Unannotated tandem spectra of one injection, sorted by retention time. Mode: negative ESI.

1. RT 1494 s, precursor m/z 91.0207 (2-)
59.9660	14
64.4094	2
74.9895	100
75.2226	1
75.9609	7
77.7166	2
77.7276	3
77.7383	6
77.7438	3
77.7501	2
77.7548	2
77.7631	8
77.7719	3
77.7770	3
77.7861	2
89.0851	1
91.0208	8
93.0000	69

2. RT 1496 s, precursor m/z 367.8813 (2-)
50.7007	16
56.9945	33
74.1775	18
77.7081	19
77.7283	33
77.7329	32
77.7377	30
77.7432	73
77.7528	31
77.7599	35
77.7652	84
77.7721	34
77.7769	35
90.7711	16
121.4443	48
121.4620	62
121.4732	41
121.4818	30
121.4923	64
121.5052	54
121.5162	50
121.5296	31
162.9587	21
188.9385	100
210.4469	50
210.4716	33
294.9030	72
312.9119	23
334.8951	39
347.8866	24
367.8777	22
400.8664	54
485.7840	18
485.9373	48
486.1325	21
609.1507	18

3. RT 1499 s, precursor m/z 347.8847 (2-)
56.9945	22
59.9839	15
69.2344	9
77.7170	13
77.7214	17
77.7286	34
77.7410	62
77.7528	18
77.7623	61
77.7714	37
77.7767	20
82.5531	10
105.2797	15
121.4405	28
121.4638	62
121.4878	58
121.5064	55
121.5245	23
121.5351	31
154.7413	12
188.9382	100
206.9504	13
210.6797	30
210.7033	20
294.9038	57
301.8139	17
347.8842	27
359.8674	10
376.3576	11
400.8671	52
403.0520	11
485.9267	18

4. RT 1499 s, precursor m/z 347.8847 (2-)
56.9944	29
59.9838	12
63.4769	11
77.7172	15
77.7255	19
77.7303	32
77.7385	23
77.7440	35
77.7522	18
77.7584	13
77.7628	52
77.7688	23
77.7738	23
77.7786	20
87.3081	11
113.7946	11
121.4426	26
121.4589	20
121.4686	64
121.4842	26
121.4963	30
121.5062	22
121.5170	46
121.5284	16
121.5369	22
188.9385	100
210.6971	49
215.9788	16
216.0282	12
242.5181	11
249.4434	13
270.7249	13
294.9040	65
400.8647	52
485.9524	30
577.2586	13

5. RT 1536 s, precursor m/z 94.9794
58.9706	4
76.9688	100
94.9794	35

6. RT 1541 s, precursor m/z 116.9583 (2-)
60.9918	100
68.6321	10
72.9684	21
77.5154	10
77.7148	12
77.7264	30
77.7392	55
77.7449	16
77.7516	31
77.7609	55
77.7662	14
77.7710	18
77.7760	21
77.7959	14
88.7290	11
89.8319	9
90.9703	18
98.9227	13
99.9244	36
121.4373	24
121.4610	61
121.4713	19
121.4853	60
121.5042	51
121.5151	18
121.5246	20
121.5331	23
134.1265	9

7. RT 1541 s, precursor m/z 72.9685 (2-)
56.2332	20
58.9890	18
77.7145	21
77.7218	24
77.7262	41
77.7332	58
77.7374	34
77.7435	61
77.7546	21
77.7589	36
77.7636	100
77.7723	42
77.7778	28
85.2530	16

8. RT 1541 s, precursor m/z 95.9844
52.2514	10
67.9101	9
77.7189	11
77.7252	20
77.7304	23
77.7365	22
77.7420	34
77.7534	13
77.7625	52
77.7671	15
77.7710	15
77.7761	18
77.7855	9
77.9684	100

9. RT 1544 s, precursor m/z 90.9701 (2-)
53.9876	1
58.2433	1
59.9660	16
61.8995	1
72.3076	2
74.9895	100
75.9610	7
77.7314	3
77.7370	2
77.7422	5
77.7478	2
77.7530	3
77.7611	7
77.7663	3
77.7747	5
80.0485	2
86.9660	2
90.9701	54
93.0001	77
93.4697	2

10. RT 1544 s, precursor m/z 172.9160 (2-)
77.7149	2
77.7260	3
77.7368	4
77.7423	2
77.7581	2
77.7618	6
77.7710	3
77.7847	1
78.0107	1
90.9701	100
93.4753	1
98.8113	1
121.4357	2
121.4449	2
121.4565	3
121.4675	5
121.4792	2
121.4894	3
121.5071	7
121.5242	1
154.9460	8
154.9589	5
172.9154	6

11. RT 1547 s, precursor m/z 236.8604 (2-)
54.4820	3
59.9840	20
60.9917	6
72.9686	34
77.7138	4
77.7190	5
77.7244	5
77.7291	8
77.7350	3
77.7396	15
77.7464	3
77.7502	4
77.7580	9
77.7634	14
77.7713	4
77.7762	5
77.7789	4
77.7843	4
78.7847	3
93.4771	3
115.3147	4
121.4121	3
121.4221	4
121.4337	4
121.4429	8
121.4543	4
121.4635	15
121.4832	11
121.4991	11
121.5081	18
121.5252	5
121.5343	6
162.0262	3
175.2281	3
212.6232	9
236.8607	100

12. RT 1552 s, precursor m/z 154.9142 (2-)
59.9841	23
68.0420	15
69.1211	17
72.9683	41
74.0387	15
75.0507	16
77.7175	23
77.7254	20
77.7296	43
77.7369	23
77.7424	78
77.7494	32
77.7551	43
77.7596	30
77.7642	89
77.7736	46
77.7801	17
86.4271	19
120.9608	18
121.4209	25
121.4437	35
121.4587	24
121.4690	82
121.4763	16
121.4822	51
121.4939	66
121.5098	100
121.5307	37
121.5428	19
167.5571	20
168.4644	18

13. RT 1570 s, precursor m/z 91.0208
52.9727	1
54.1738	1
57.2635	1
59.9660	11
63.6642	1
65.8165	1
70.1136	1
71.5444	1
74.9895	100
75.4501	1
75.9610	5
77.7180	3
77.7274	3
77.7370	3
77.7423	8
77.7515	3
77.7591	3
77.7637	9
77.7706	3
77.7757	5
91.0208	11

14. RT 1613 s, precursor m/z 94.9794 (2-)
58.9706	6
76.9688	100
77.7194	1
77.7282	1
77.7415	4
77.7512	1
77.7619	2
77.7675	1
94.9796	32

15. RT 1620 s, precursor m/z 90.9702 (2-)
59.4930	1
59.9660	16
74.9895	100
75.9608	6
77.7061	1
77.7194	2
77.7271	4
77.7402	8
77.7529	2
77.7582	3
77.7637	8
77.7740	5
77.7843	2
77.7952	2
87.5604	1
90.9701	61
93.0001	72

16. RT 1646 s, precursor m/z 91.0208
59.9660	10
63.7568	1
63.8127	1
74.9895	100
75.9609	5
77.7181	2
77.7300	5
77.7349	2
77.7419	8
77.7542	2
77.7590	2
77.7643	8
77.7734	4
77.7786	3
77.7986	2
86.9665	2
91.0208	12

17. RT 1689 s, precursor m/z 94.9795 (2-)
58.9706	6
76.9688	100
77.7281	1
77.7375	1
77.7419	4
77.7635	3
77.7755	2
94.9795	37

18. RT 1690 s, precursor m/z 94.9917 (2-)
58.9707	7
76.9688	100
77.7305	2
77.7405	3
77.7561	2
77.7639	3
77.7690	2
77.7768	2
94.9917	56

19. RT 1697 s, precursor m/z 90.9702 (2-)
53.8203	1
59.9661	13
60.7396	1
74.9895	100
75.9609	6
77.7183	2
77.7294	4
77.7402	6
77.7456	2
77.7518	2
77.7571	2
77.7657	5
77.7740	4
77.7792	2
77.7880	1
90.9701	59
93.0000	70

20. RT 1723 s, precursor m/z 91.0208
59.9660	11
70.1017	1
74.9895	100
75.9609	4
77.7193	2
77.7262	2
77.7312	4
77.7370	3
77.7423	5
77.7630	8
77.7710	3
77.7762	3
77.8036	1
83.1705	1
85.0894	1
91.0209	12

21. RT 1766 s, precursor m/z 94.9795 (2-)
58.9706	6
76.9688	100
77.7324	2
77.7425	3
77.7529	2
77.7605	1
77.7659	3
77.7729	2
94.9792	35

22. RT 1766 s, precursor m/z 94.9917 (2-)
58.9707	7
76.9688	100
77.7271	1
77.7320	1
77.7372	1
77.7423	4
77.7524	2
77.7603	1
77.7657	3
77.7730	1
77.7779	1
94.9917	68

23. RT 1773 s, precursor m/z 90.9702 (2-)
54.4529	1
59.8708	1
59.9661	14
62.3496	1
71.6602	1
74.9895	100
75.9608	8
77.7201	2
77.7308	4
77.7406	7
77.7457	1
77.7514	2
77.7557	1
77.7637	7
77.7720	2
77.7767	4
79.7527	1
87.5017	2
90.9701	60
93.0001	66

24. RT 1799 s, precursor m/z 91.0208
59.9661	7
63.7739	1
74.9895	100
75.9610	5
77.7084	1
77.7249	1
77.7299	4
77.7396	5
77.7506	1
77.7580	3
77.7628	7
77.7706	3
77.7753	3
77.7840	1
86.5849	2
86.9645	2
91.0208	10

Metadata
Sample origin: Homo sapiens
Mass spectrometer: Thermo Q Exactive HF hybrid Orbitrap
Material: cultured PDAC cells
Treatment: DON (6-diazo-5-oxo-L-norleucine)
Sample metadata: chromatography: HILIC; WatersTM CSH-C18 (2.1 x100 mm, 1.7 μm)
Data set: Targeting Pancreatic Cancer Metabolic Dependencies through Glutamine Antagonism (Lipidomics-human)
Repository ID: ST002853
